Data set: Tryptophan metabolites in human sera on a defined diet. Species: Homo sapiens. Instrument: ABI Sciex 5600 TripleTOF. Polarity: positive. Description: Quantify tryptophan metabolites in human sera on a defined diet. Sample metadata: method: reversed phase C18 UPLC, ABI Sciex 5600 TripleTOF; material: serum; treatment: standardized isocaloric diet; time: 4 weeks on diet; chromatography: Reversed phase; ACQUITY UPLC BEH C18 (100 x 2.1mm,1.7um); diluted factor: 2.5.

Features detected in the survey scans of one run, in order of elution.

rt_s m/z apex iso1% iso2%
508 295.187 7.5e1 - -
508 191.955 6.2e1 - -
508 144.010 6.1e1 - -
508 160.979 5.7e1 - -
508 154.982 5.4e1 - -
508 198.169 4.6e1 - -
511 141.002 1.3e2 - -
511 185.135 1.3e2 - -
511 181.103 1.0e2 - -
511 234.007 9.4e1 - -
511 211.116 7.7e1 - -
511 155.097 7.4e1 - -
511 135.131 6.0e1 - -
511 302.175 5.9e1 - -
511 235.157 5.4e1 - -
511 104.961 4.9e1 - -
511 129.983 4.7e1 - -
511 84.087 2.9e1 - -
513 239.263 7.9e1 - -
513 358.240 7.2e1 - -
513 172.150 6.9e1 - -
513 183.121 6.9e1 - -
518 225.984 2.0e2 - -
518 195.140 1.8e2 - -
518 179.088 1.8e2 - -
518 332.251 1.7e2 - -
518 127.970 1.4e2 - -
518 171.013 1.4e2 - -
518 177.075 1.3e2 - -
518 323.184 1.2e2 - -
518 197.103 1.2e2 - -
518 109.072 1.0e2 - -
518 163.092 1.0e2 - -
518 163.955 9.6e1 - -
518 277.250 9.3e1 - -
518 392.335 8.4e1 - -
518 165.105 8.2e1 - -
518 351.346 8.0e1 - -
518 169.102 7.9e1 - -
518 188.074 7.9e1 - -
518 164.159 4.6e1 - -
520 53.016 3.4e2 - -
520 69.998 2.2e2 - -
520 107.095 2.1e2 - -
520 135.093 1.8e2 - -
520 84.003 1.6e2 - -
520 143.120 1.3e2 - -
520 81.076 1.2e2 - -
520 99.052 7.5e1 - -
520 249.138 6.3e1 - -
520 225.171 4.9e1 - -
524 71.934 2.6e2 - -
524 70.996 1.0e2 - -
524 193.105 8.2e1 - -
524 68.998 6.8e1 - -
524 74.065 6.7e1 - -
524 56.014 5.4e1 - -
524 75.049 4.2e1 - -
527 157.098 3.6e2 - -
527 225.136 3.6e2 - -
527 153.106 3.6e2 - -
527 273.200 3.2e2 - -
527 371.358 3.1e2 - -
527 114.101 3.1e2 - -
527 114.981 2.9e2 - -
527 268.131 2.6e2 - -
527 113.069 2.4e2 - -
527 336.165 2.4e2 - -
527 209.138 2.3e2 - -
527 118.133 2.1e2 - -
527 195.156 2.0e2 - -
527 94.073 1.9e2 - -
527 371.143 1.9e2 - -
527 90.515 1.8e2 - -
527 139.125 1.8e2 - -
527 293.169 1.7e2 - -
527 155.016 1.6e2 - -
527 142.098 1.5e2 - -
527 141.104 1.5e2 - -
527 84.953 1.5e2 - -
527 102.100 1.3e2 - -
527 172.117 1.3e2 - -
527 96.051 1.3e2 - -
527 351.343 1.2e2 - -
527 325.199 1.2e2 - -
527 81.057 1.2e2 - -
527 300.180 1.1e2 - -
527 101.949 1.0e2 - -
527 102.021 9.8e1 - -
527 174.095 8.5e1 - -
529 140.082 2.6e2 - -
529 171.097 1.2e2 - -
529 79.005 4.4e1 - -
531 156.981 3.0e2 - -
531 155.122 2.6e2 - -
531 313.180 2.3e2 - -
531 140.106 2.2e2 - -
531 258.915 2.2e2 - -
531 263.155 1.9e2 - -
531 327.116 1.9e2 - -
